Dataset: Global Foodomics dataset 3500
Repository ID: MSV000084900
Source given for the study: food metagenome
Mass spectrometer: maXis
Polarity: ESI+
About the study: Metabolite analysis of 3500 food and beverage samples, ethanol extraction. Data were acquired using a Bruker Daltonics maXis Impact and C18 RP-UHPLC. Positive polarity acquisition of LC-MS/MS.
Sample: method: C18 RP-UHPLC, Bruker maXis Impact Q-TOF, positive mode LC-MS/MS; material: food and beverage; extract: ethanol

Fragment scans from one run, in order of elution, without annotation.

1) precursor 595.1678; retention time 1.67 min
    Ion m/z  norm. int.
    271.005           4
    271.062         100
    272.060          15
    433.113          14

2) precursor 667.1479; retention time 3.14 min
    Ion m/z  norm. int.
    343.045          15
    344.040           2
    369.074           3
    505.094          26
    506.103           8
    507.099           2
    540.006           3
    622.029         100
    623.030          15
    624.039           2
    667.147           5

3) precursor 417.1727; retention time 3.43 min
    Ion m/z  norm. int.
    102.092           5
    123.117          12
    159.067          17
    216.123          32
    217.124           6
    285.134           6
    417.172         100

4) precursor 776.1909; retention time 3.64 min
    Ion m/z  norm. int.
    287.054           8
    363.056           8
    451.103           8
    493.150         100
    494.154          14
    509.120          10

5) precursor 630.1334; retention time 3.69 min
    Ion m/z  norm. int.
     85.029           4
     97.028           2
    109.027           2
    127.038           4
    145.049           8
    201.007           2
    219.017           6
    237.026           8
    287.055          20
    288.057           4
    303.044           2
    308.028           5
    309.038           4
    325.062           2
    329.083           3
    344.088           4
    345.046           2
    347.095         100
    348.098          10
    349.095           2
    361.022           4
    363.060          13
    364.064           2
    379.032           4
    381.071          19
    382.074           2
    403.034           2
    487.057           2

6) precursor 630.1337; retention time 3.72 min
    Ion m/z  norm. int.
     85.029           5
     97.028           2
    127.039           5
    145.050           6
    185.042           2
    219.016           5
    237.027          12
    255.036           1
    287.054          20
    288.058           2
    297.030           2
    308.028           5
    309.037           3
    325.054           2
    329.082           3
    344.089           2
    345.051           2
    347.094         100
    348.097           8
    361.025           4
    363.060          13
    379.032           5
    381.070          13
    382.075           2
    403.030           2
    439.030           2
    487.057           2
    505.067           2

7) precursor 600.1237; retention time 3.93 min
    Ion m/z  norm. int.
     73.029           2
     85.028           2
     97.028           3
    115.037           2
    145.050           3
    153.017           8
    219.017           4
    237.025           3
    287.054          36
    288.058           6
    308.030           5
    309.034           5
    310.051           2
    317.084         100
    318.087           8
    319.059           4
    333.050           5
    343.014           3
    361.022          11
    362.023           2
    379.032          14
    380.040           2
    403.034           4
    439.033           2
    457.036           2
    487.063           3
    505.066           4
    547.079           4

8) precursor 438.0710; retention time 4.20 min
    Ion m/z  norm. int.
    153.022           3
    287.054          29
    288.059           5
    308.029          21
    309.038          19
    325.006           6
    343.016          25
    344.023           5
    361.022          77
    362.027          13
    363.031           3
    379.033         100
    380.037          17
    381.036           3

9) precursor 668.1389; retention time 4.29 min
    Ion m/z  norm. int.
     71.048           2
     85.028           6
    129.056          10
    287.055          59
    288.056          10
    324.996           2
    343.013           7
    344.015           2
    361.024          31
    362.024           6
    363.027           2
    379.032          37
    380.035           5
    417.050           3
    429.051           2
    471.057           4
    540.008           2
    611.049          18
    612.057           6
    613.062           2
    622.028          68
    623.030           6
    628.919           2
    629.059         100
    630.064          27
    631.062           7
    632.063           2
    647.075           4

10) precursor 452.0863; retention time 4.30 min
    Ion m/z  norm. int.
     85.029           5
    287.054         100
    288.059          25
    289.061           5
    308.028           5
    309.040          15
    325.003           7
    343.013          15
    344.012           6
    361.024          61
    362.026          13
    379.033          65
    380.038          11
    381.037           4
    383.025           3
    450.240           7

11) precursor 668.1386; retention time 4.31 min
    Ion m/z  norm. int.
     85.028           6
    287.055          31
    288.057           6
    343.006           3
    361.025          26
    362.026           3
    379.033          31
    380.037           7
    540.005           3
    611.055          12
    612.054           4
    621.931           3
    622.029         100
    623.032          10
    629.061          46
    630.065          14
    631.063           4

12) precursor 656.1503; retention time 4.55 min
    Ion m/z  norm. int.
    109.026           3
    127.037           4
    187.062           6
    205.069           2
    285.094           2
    287.047           2
    309.035           2
    347.063           2
    361.024           2
    373.111         100
    374.069           2
    374.116          12
    379.033           3
    403.035           3
    417.048           3
    446.048           3
